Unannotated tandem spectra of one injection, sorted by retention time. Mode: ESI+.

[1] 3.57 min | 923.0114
      m/z       int
-------------------
 319.9365        13
 321.9297        22
 341.9338        13
 545.9606        15
 565.9590        29
 657.9658        16
 677.9732        77
 789.9822        87
 790.9871        18
 923.0040       100

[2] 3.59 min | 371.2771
      m/z       int
-------------------
 119.0117         1
 156.1751         1
 157.1817         2
 212.9771         1
 254.2894         1
 256.3020        13
 257.3024         4
 368.4259       100
 369.4294        35

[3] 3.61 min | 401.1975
      m/z       int
-------------------
 233.0102         6
 248.9767         6
 345.1982         4
 355.2513         5
 366.4116         3
 398.2861         6
 399.3049       100
 401.2013        36

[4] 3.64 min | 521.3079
      m/z       int
-------------------
 188.0669        10
 232.1284        10
 242.0582        10
 374.7227        11
 476.3869        11
 499.2214        10
 517.3718        26
 518.3660        41
 519.3441        59
 521.3086       100

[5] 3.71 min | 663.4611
      m/z       int
-------------------
 311.2541         1
 341.2690         1
 376.2442         6
 377.2444         1
 379.2140         1
 602.3569         1
 663.4646       100

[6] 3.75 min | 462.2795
      m/z       int
-------------------
 162.1331         6
 224.1307         6
 290.1343        18
 342.2372        17
 350.1580        11
 400.2437        15
 402.2618        46
 403.2717        13
 460.2685        18
 462.2820       100

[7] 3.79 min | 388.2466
      m/z       int
-------------------
 121.1005         2
 167.1066         2
 176.1065         7
 194.1180         5
 212.1292         4
 216.0992         2
 276.1215        23
 277.1242         3
 328.2228         7
 388.2453       100

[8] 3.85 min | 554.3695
      m/z       int
-------------------
 244.1327         1
 262.1409         1
 302.2112         2
 308.1559         2
 357.1808         1
 367.2216         1
 409.2891         1
 551.3548         1
 552.3530         1
 554.3719       100

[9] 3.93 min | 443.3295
      m/z       int
-------------------
 166.1237         1
 262.1663         1
 331.1627         1
 375.8721         1
 385.1764         1
 441.3103         1
 443.3342       100

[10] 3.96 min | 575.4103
      m/z       int
-------------------
 331.2117        52
 389.2466        44
 445.2643        27
 447.2886       100
 448.2947        29
 505.3322        45
 513.3326        17
 563.3665        45
 573.3820        51
 575.4017        38

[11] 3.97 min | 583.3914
      m/z       int
-------------------
 311.2953         2
 328.3206         1
 368.3518        15
 369.3546         3
 394.3765         1
 580.3464         1
 580.8842         1
 581.3473         2
 583.3937       100

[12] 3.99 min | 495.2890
      m/z       int
-------------------
 167.0693         9
 185.0834        17
 381.1519         9
 383.1701         7
 396.3844        10
 433.2557         9
 435.2681        16
 436.2778         6
 493.2826        55
 495.2945       100

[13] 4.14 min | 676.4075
      m/z       int
-------------------
 260.1675        13
 346.1674        14
 421.2537        12
 614.3681        16
 616.3811        24
 617.3680        13
 620.3719        12
 637.2919        12
 674.3909       100
 676.4046        91

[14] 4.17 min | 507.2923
      m/z       int
-------------------
 179.0700        14
 197.0814        24
 253.1420         8
 392.2051        16
 395.1703         6
 447.2706        28
 448.2654        12
 504.3301       100
 505.3312        39
 507.2955        94

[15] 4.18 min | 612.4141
      m/z       int
-------------------
 212.1171         2
 308.1907         1
 328.6862         1
 358.2132         1
 400.2352         1
 570.4753         1
 609.6678         1
 612.4141       100

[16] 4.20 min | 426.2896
      m/z       int
-------------------
 153.0568        14
 155.0631        16
 172.0693        17
 311.1487        13
 362.2289        12
 363.2428        13
 364.2601        11
 423.2617       100
 424.2725        26
 424.3846        14

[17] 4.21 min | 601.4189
      m/z       int
-------------------
 235.1020        10
 279.0891        31
 297.0999        15
 421.2588       100
 422.2644        23
 423.1066         8
 521.3920        20
 543.3752        29
 544.3588        11
 598.4096         8

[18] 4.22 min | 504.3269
      m/z       int
-------------------
 254.1401         5
 332.1840         9
 390.1868         7
 392.2050        16
 442.2936         4
 444.3071        22
 445.3127         9
 501.3756        51
 502.3269        36
 504.3274       100

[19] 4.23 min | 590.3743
      m/z       int
-------------------
 223.0977         9
 280.1519        13
 358.2034        10
 418.2206        19
 470.3177         9
 528.3344         9
 530.3423        40
 531.3466        20
 588.3484        17
 590.3661       100

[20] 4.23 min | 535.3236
      m/z       int
-------------------
 292.0797         6
 311.0798         7
 365.1912         8
 423.2018        28
 424.2059         9
 461.2496         5
 477.3167        11
 479.2494         8
 510.1897        11
 535.3223       100

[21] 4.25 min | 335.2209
      m/z       int
-------------------
 150.1000         4
 168.0307        12
 223.0928        21
 224.1312        42
 225.1297        17
 254.0549         6
 333.3309         6
 335.2212       100

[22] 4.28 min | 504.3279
      m/z       int
-------------------
 236.1306         4
 254.1407         5
 332.1819        11
 388.2466         4
 392.2020         9
 442.2889         4
 444.3080        35
 445.3076         9
 502.3136        12
 504.3280       100

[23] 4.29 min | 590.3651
      m/z       int
-------------------
 262.1455        15
 280.1544        18
 358.1993        16
 418.2227        12
 470.3173        20
 528.3248        13
 530.3452        43
 531.3541        16
 588.3417        15
 590.3674       100

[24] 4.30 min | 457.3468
      m/z       int
-------------------
 153.1272        38
 270.0581        34
 275.0848        41
 321.2328        36
 454.4756        23
 455.3156       100

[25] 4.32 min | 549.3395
      m/z       int
-------------------
 325.0890         9
 377.2088        10
 378.1889         7
 390.2266         7
 437.2105        24
 438.2398         9
 439.2237         8
 509.3761         6
 547.3539         7
 549.3372       100

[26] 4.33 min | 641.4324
      m/z       int
-------------------
 326.2729         1
 335.2194         1
 641.4356       100

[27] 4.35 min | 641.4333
      m/z       int
-------------------
 641.4339       100

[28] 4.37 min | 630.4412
      m/z       int
-------------------
 331.1998        18
 335.2247        18
 389.2543        20
 447.2857        11
 448.3068        17
 505.3364        19
 563.3715        18
 621.4059        15
 628.4076       100
 628.9066        36

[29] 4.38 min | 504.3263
      m/z       int
-------------------
 317.1877        16
 332.1842        21
 336.2192        15
 337.2249        22
 361.2235        14
 392.2064        19
 442.2854        48
 444.3060        19
 502.3154        81
 504.3326       100

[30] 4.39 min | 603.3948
      m/z       int
-------------------
 246.1520        45
 274.1447        40
 292.1540        72
 366.2246        21
 370.1980        26
 430.2238        32
 482.3230        29
 486.2774        20
 542.3440       100
 543.3592        36

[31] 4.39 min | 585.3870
      m/z       int
-------------------
 289.1862         9
 317.1848        24
 318.1903         9
 335.2039        15
 361.2282        10
 421.2548       100
 422.2574        31
 516.3246        11
 525.3746        11
 585.3909        56

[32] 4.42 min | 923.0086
      m/z       int
-------------------
 248.1290        11
 344.1812         7
 404.2005        11
 456.3032        17
 516.3295       100
 517.3323        28
 565.9604         8
 677.9744        14
 789.9885        20
 923.0098        25

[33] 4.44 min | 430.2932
      m/z       int
-------------------
 244.0948         1
 318.1699        19
 319.1720         3
 320.1725         1
 374.2335         2
 427.3352         4
 428.3412         2
 430.2915       100

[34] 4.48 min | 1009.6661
      m/z       int
-------------------
 248.1309        11
 404.2001         8
 456.2967        14
 516.3318       100
 517.3312        32
 542.3420        10
 543.3660         8
 602.3637        22
 603.3884        48
 604.3900        17

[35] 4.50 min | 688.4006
      m/z       int
-------------------
 300.1582        26
 318.1712        30
 336.1789        21
 379.2227        33
 568.3536        26
 607.4270        66
 628.3738        55
 629.4051       100
 630.4141        38
 688.4017        93

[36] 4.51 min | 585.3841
      m/z       int
-------------------
 317.1849        25
 318.1850        17
 325.2111        15
 332.1915        25
 335.2160        30
 361.2360        19
 421.2542       100
 422.2593        22
 583.4042        27
 585.3893        33

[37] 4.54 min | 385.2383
      m/z       int
-------------------
 297.2405         4
 313.1990        15
 329.1768       100
 330.1710        17
 331.2093        11
 336.2381         4
 383.3140        18

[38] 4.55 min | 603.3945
      m/z       int
-------------------
 274.1440        20
 279.2058        15
 325.2133        32
 409.2625        31
 431.2494        24
 521.3914        39
 522.3981        18
 543.3732        95
 544.3755        36
 603.3885       100

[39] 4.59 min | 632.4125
      m/z       int
-------------------
 331.2106        23
 348.1364        23
 460.2628        40
 497.2714        35
 518.2896        22
 572.3873        79
 575.3528        47
 629.4103        70
 630.4040        42
 632.4191       100

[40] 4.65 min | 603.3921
      m/z       int
-------------------
 212.1191        16
 223.1461        21
 409.2706        38
 410.2775        17
 437.3327        19
 521.3923        76
 522.3987        44
 543.3727       100
 544.3777        39
 603.3931        96

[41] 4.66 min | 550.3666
      m/z       int
-------------------
 276.1584        43
 304.1577        20
 322.1659       100
 323.1750        15
 360.2143        22
 378.2285        40
 379.2368        22
 437.2014        15
 490.3372        40
 547.3930        14

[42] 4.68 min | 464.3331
      m/z       int
-------------------
 191.1040        15
 232.1327        17
 250.1444        58
 251.1533        19
 278.1371        22
 296.1441        20
 306.2091        18
 307.2154        18
 352.2163        25
 464.3316       100

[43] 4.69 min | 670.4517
      m/z       int
-------------------
 212.1167         6
 330.2145         5
 385.2289        21
 387.2464         6
 448.2797         5
 463.3059         8
 519.2469         7
 667.4048        10
 668.3859         9
 670.4539       100

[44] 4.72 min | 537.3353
      m/z       int
-------------------
 213.0801        13
 285.1335         6
 363.1724         7
 423.1969         6
 425.2146        16
 441.2149         6
 477.3208        17
 497.2762        23
 535.3240        45
 537.3385       100

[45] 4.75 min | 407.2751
      m/z       int
-------------------
 183.0296        18
 295.1553       100
 296.1563        16
 339.2238         5
 391.3409         7
 404.3366         8
 405.2922        12
 407.2768        86

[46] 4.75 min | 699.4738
      m/z       int
-------------------
 385.2349         1
 697.4055         1
 699.4751       100

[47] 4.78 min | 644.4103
      m/z       int
-------------------
 360.1450        21
 391.2926        10
 472.2661        50
 473.2726        17
 532.2797        22
 584.3898        42
 585.3982        16
 618.4355        11
 619.4404         9
 644.4139       100

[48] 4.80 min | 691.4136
      m/z       int
-------------------
 385.2366         1
 389.2539         2
 447.2896         2
 505.3301         1
 506.3402         1
 563.3757         2
 564.3817         1
 621.4160         1
 679.4449         1
 691.4172       100

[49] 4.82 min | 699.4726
      m/z       int
-------------------
 334.1720         1
 337.1135         1
 385.2392         2
 504.3382         1
 629.4406         1
 632.4083         1
 639.3773         1
 643.4229         2
 697.4068         2
 699.4752       100

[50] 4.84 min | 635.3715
      m/z       int
-------------------
 211.0963        13
 251.0955        34
 269.1014        16
 325.1654        10
 523.2457         9
 575.3529        44
 576.3588        11
 632.4096        12
 633.4218         9
 635.3751       100

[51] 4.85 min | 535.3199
      m/z       int
-------------------
 279.1495         9
 335.2265        16
 418.2268        12
 423.2023        11
 475.2989        27
 476.3087        12
 495.2640        17
 532.3605        14
 533.3667        13
 535.3240       100

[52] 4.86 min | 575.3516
      m/z       int
-------------------
 251.0909        13
 351.1040         8
 403.2053         9
 461.2931         9
 463.2275        18
 515.3317        10
 516.3354         7
 572.3843         7
 573.4257        64
 575.3524       100

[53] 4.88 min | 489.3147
      m/z       int
-------------------
 265.0696         6
 266.0746         1
 375.1744         1
 377.1927        31
 378.1949         9
 379.2018         1
 460.3791         1
 461.3786         1
 487.3408         2
 489.3167       100

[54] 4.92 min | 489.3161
      m/z       int
-------------------
 265.0716         5
 272.1952         3
 296.2271         3
 377.1886        22
 378.1927         8
 387.2784         3
 485.3783        15
 486.3836        26
 487.3748         9
 489.3190       100

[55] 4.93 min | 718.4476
      m/z       int
-------------------
 270.1499        12
 334.1644        21
 430.2174        15
 486.2820        21
 598.4072        24
 655.4267        12
 656.4207        14
 658.4301        47
 659.4288        27
 718.4483       100

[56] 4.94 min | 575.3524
      m/z       int
-------------------
 403.2059        16
 461.2862         9
 463.2300        19
 464.2517        10
 465.2367        10
 515.3331        13
 516.3405        10
 572.4037        18
 573.4261        34
 575.3535       100

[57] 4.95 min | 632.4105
      m/z       int
-------------------
 251.0946        14
 290.1408         8
 293.1735        18
 308.1516        12
 460.2647        22
 520.2849         9
 572.3915        42
 573.3953        15
 630.4020        11
 632.4150       100

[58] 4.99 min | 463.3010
      m/z       int
-------------------
 295.1184         1
 351.1792        15
 352.1790         4
 353.1817         1
 407.2374         2
 460.3221         1
 463.3003       100

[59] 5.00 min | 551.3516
      m/z       int
-------------------
 183.0665        11
 185.0812         9
 225.0801         9
 377.1960        12
 437.2112        18
 439.2254        11
 489.3163        29
 491.3294         9
 549.3381        97
 551.3535       100

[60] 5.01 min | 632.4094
      m/z       int
-------------------
 293.1732        14
 308.1472        12
 460.2736        10
 516.3188         8
 520.2850         8
 572.3883        36
 573.3911        19
 575.3517         9
 630.4032        19
 632.4129       100

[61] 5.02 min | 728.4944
      m/z       int
-------------------
 346.1642         1
 364.1730         1
 558.3027         1
 649.4832         1
 670.4266         3
 671.4608         2
 685.4499         1
 725.4701         1
 726.4628         1
 728.4999       100

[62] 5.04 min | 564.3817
      m/z       int
-------------------
 151.0746        19
 169.0903        22
 179.0701        18
 197.0829        52
 391.2150        65
 392.2135        43
 451.2252        44
 503.3313       100
 504.3419        37
 561.3908        17

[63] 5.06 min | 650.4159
      m/z       int
-------------------
 223.0997        43
 283.1222        38
 417.2242        48
 477.2488        64
 589.3739        79
 590.3964        84
 591.3896        45
 627.4734       100
 647.4360        91
 648.4446        39

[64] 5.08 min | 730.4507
      m/z       int
-------------------
 300.1615        20
 306.1703        15
 318.1722        14
 346.1626        31
 610.4073        14
 670.4263        47
 671.4321        24
 672.4379        22
 728.4976        42
 730.4512       100

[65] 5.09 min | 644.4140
      m/z       int
-------------------
 256.1355        11
 280.1548        13
 320.1502        23
 472.2659        30
 474.2801        16
 534.3029        21
 584.3907        38
 585.3964        14
 586.4030        27
 644.4131       100

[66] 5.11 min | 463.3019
      m/z       int
-------------------
 222.1089         3
 239.0470         3
 294.1749         2
 349.2535         3
 351.1766        21
 352.1835         8
 407.2354         2
 460.3375         4
 461.3388         3
 463.2984       100

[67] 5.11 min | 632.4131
      m/z       int
-------------------
 248.1266        81
 266.1406        54
 284.1506        29
 293.1716       100
 319.1833        30
 460.2625        53
 477.3154        58
 563.3489        33
 572.3840        28
 632.4180        88

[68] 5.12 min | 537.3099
      m/z       int
-------------------
 181.1225        17
 202.1203         5
 204.1408         6
 208.1304         3
 236.1283        20
 237.1237         5
 276.1238         3
 534.3909         5
 535.3632         5
 537.3078       100

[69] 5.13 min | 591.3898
      m/z       int
-------------------
 349.1246         1
 367.1344         3
 368.1443         1
 405.1930         1
 461.2512         2
 479.2594        25
 480.2637         7
 481.2630         2
 589.3784         1
 591.3864       100

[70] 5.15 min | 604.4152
      m/z       int
-------------------
 261.1147        20
 279.1179        29
 319.1181        26
 431.2416        63
 491.2603        48
 543.3612        58
 544.3652        47
 601.4534       100
 601.8638        20
 602.4667        50

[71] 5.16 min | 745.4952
      m/z       int
-------------------
 212.1156        11
 277.1559        21
 295.1674        15
 379.2231        16
 551.3707        16
 663.4958        38
 664.4901        19
 685.4734       100
 686.4781        32
 745.4957        32

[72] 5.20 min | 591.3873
      m/z       int
-------------------
 136.1120        16
 137.1117         5
 349.1213         4
 367.1384         6
 461.2574         6
 479.2616        25
 480.2711         6
 517.3098         4
 589.3982         5
 591.3873       100

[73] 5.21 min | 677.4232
      m/z       int
-------------------
 393.1530        15
 477.3164        24
 505.2775        45
 506.2794        16
 565.2968        29
 617.4016        90
 618.4106        39
 674.4584        29
 675.4535        21
 677.4284       100

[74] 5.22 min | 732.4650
      m/z       int
-------------------
 150.1298       100
 288.1599        21
 389.2489        29
 612.4200        28
 649.4786        26
 671.4546        63
 672.4540        43
 673.4452        20
 730.4545        23
 732.4719        74

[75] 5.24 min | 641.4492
      m/z       int
-------------------
 317.1854         7
 365.1921        10
 412.2452         7
 469.3055         7
 472.2642         8
 477.3190       100
 478.3243        29
 529.3233        13
 584.3919        15
 641.4504        48

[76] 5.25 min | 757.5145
      m/z       int
-------------------
 365.1434         1
 391.2799         4
 392.2917         1
 413.2637         9
 414.2746         1
 697.4764         2
 698.4810         1
 754.5256         2
 755.5242         4
 757.5163       100

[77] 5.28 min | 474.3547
      m/z       int
-------------------
 171.0679         5
 305.1315        16
 360.2135        10
 361.1938        28
 362.2238        20
 363.2321         5
 365.1938        21
 417.2934         9
 472.3400        23
 474.3536       100

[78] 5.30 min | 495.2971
      m/z       int
-------------------
 167.0707         5
 168.0741         2
 273.2064         2
 431.3314         2
 432.3165         3
 474.4417         2
 491.3410         5
 492.3434        13
 493.3397         9
 495.2983       100

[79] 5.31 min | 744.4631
      m/z       int
-------------------
 318.1691        19
 336.1852        22
 379.2246        55
 491.3456        40
 625.4514        18
 663.4935        25
 684.4426        19
 685.4722       100
 686.4754        36
 744.4665        67

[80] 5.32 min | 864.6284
      m/z       int
-------------------
 340.1569        17
 477.3355        32
 486.3646        15
 491.3380        18
 492.3446        34
 495.3011       100
 496.3026        47
 632.3774        20
 804.5255        33
 805.5184        16

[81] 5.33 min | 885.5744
      m/z       int
-------------------
 374.2423        17
 425.3295        15
 431.1771       100
 477.3154        12
 486.3555        35
 487.3587        16
 515.3328        62
 516.3346        30
 882.5885        30
 883.5976        21

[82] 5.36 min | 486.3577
      m/z       int
-------------------
 262.1077         4
 374.2318        25
 375.2351         5
 376.2346         1
 486.3583       100

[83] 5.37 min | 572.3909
      m/z       int
-------------------
 150.1295        14
 202.1254         5
 248.1292        15
 266.1393         7
 400.2477        16
 460.2663        20
 461.2825         5
 512.3699        17
 513.3770         5
 572.3931       100

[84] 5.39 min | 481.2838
      m/z       int
-------------------
 292.1181         9
 293.1248         2
 348.1813         4
 349.1884         2
 366.1928         6
 404.2506         3
 477.3213         6
 478.3247        11
 479.3701       100
 481.2880        20

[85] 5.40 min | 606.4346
      m/z       int
-------------------
 258.1523        21
 276.1609        46
 277.1642         9
 322.1663        27
 336.1818        31
 434.2897        23
 435.2956         9
 494.3084        24
 495.3109         9
 606.4327       100

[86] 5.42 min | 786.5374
      m/z       int
-------------------
 150.1310         5
 419.3098         4
 591.3821         2
 647.4066         2
 719.4487         2
 755.5504         2
 782.5611         7
 783.5504         9
 784.5307         4
 786.5398       100

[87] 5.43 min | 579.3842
      m/z       int
-------------------
 266.1284        20
 294.1315        11
 354.1559        10
 465.2513        12
 466.2793        19
 467.2628        15
 554.6922         9
 576.9018        16
 577.3745        65
 579.3809       100

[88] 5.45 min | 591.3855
      m/z       int
-------------------
 150.1290         1
 213.0790         2
 419.2428         2
 479.2612        17
 480.2661         5
 481.2753         4
 531.3641         3
 533.3852         2
 535.3243         3
 591.3875       100

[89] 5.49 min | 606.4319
      m/z       int
-------------------
 276.1622        37
 277.1654         7
 280.1535         6
 304.1591        19
 322.1670       100
 323.1717        16
 388.2846         5
 434.2925        23
 435.2898         7
 546.4172         6

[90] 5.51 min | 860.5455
      m/z       int
-------------------
 296.1688        16
 314.1754        34
 332.1858        19
 342.1714        17
 360.1807        27
 628.3793        20
 740.5073        23
 800.5300        58
 801.5327        26
 860.5551       100

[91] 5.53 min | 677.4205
      m/z       int
-------------------
 250.1469        23
 293.1733       100
 294.1366        79
 295.1344        17
 335.2200        35
 421.2569        62
 422.2517        21
 477.3167        21
 674.4657        63
 675.4641        54

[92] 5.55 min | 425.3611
      m/z       int
-------------------
 407.2888         1
 423.3252        11
 425.3600       100

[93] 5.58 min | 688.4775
      m/z       int
-------------------
 205.0860         8
 251.0939        34
 308.1504        14
 516.3285        27
 576.3498        14
 628.4551        29
 629.4554        14
 631.4169        20
 686.4590        17
 688.4762       100

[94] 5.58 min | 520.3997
      m/z       int
-------------------
 190.1231         7
 191.1079        15
 209.1191         7
 232.1345         9
 250.1450       100
 251.1476        19
 278.1393        25
 296.1504        34
 408.2723        24
 520.3982        60

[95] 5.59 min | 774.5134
      m/z       int
-------------------
 150.1261        21
 259.0958        38
 277.1059        27
 295.1184        36
 334.1674        62
 654.4648        37
 712.4712        53
 714.4927        50
 772.5013        69
 774.5157       100

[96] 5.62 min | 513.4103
      m/z       int
-------------------
 138.1317         5
 329.1919         4
 401.2368         7
 419.2514         3
 510.3374         4
 511.3843         9
 513.4108       100

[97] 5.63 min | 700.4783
      m/z       int
-------------------
 256.1364         7
 302.1408         7
 320.1513        21
 416.2060        11
 528.3288        26
 529.3311         8
 588.3498        12
 640.4551        29
 641.4592        11
 700.4788       100

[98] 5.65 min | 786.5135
      m/z       int
-------------------
 254.1577        13
 282.1487        19
 300.1604        28
 328.1557        13
 346.1672        47
 554.3420        24
 614.3736        17
 726.4932        42
 727.5124        34
 786.5155       100

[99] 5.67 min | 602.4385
      m/z       int
-------------------
 225.0778        25
 378.1880        11
 433.2556        21
 488.2961        18
 490.3140        29
 491.3136        14
 493.2820        22
 545.3765        34
 600.4231        44
 602.4374       100

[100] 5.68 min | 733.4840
      m/z       int
-------------------
 279.0855        14
 449.2127        20
 509.2364        10
 561.3364        46
 562.3402        20
 621.3616        17
 673.4625        47
 674.4580        19
 730.5266         9
 733.4868       100

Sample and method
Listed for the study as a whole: unidentified soil organisms, unidentified plant colonizing microorganisms
Instrument: micrOTOF-Q II
Preparation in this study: Swabs soaked in ethyl acetate used to sample plant surfaces and soil; extracts analysed by LC-MS on a micrOTOF-Q II.
Extract: ethyl acetate
Project: Tomato Plant 3D Swabs with controls
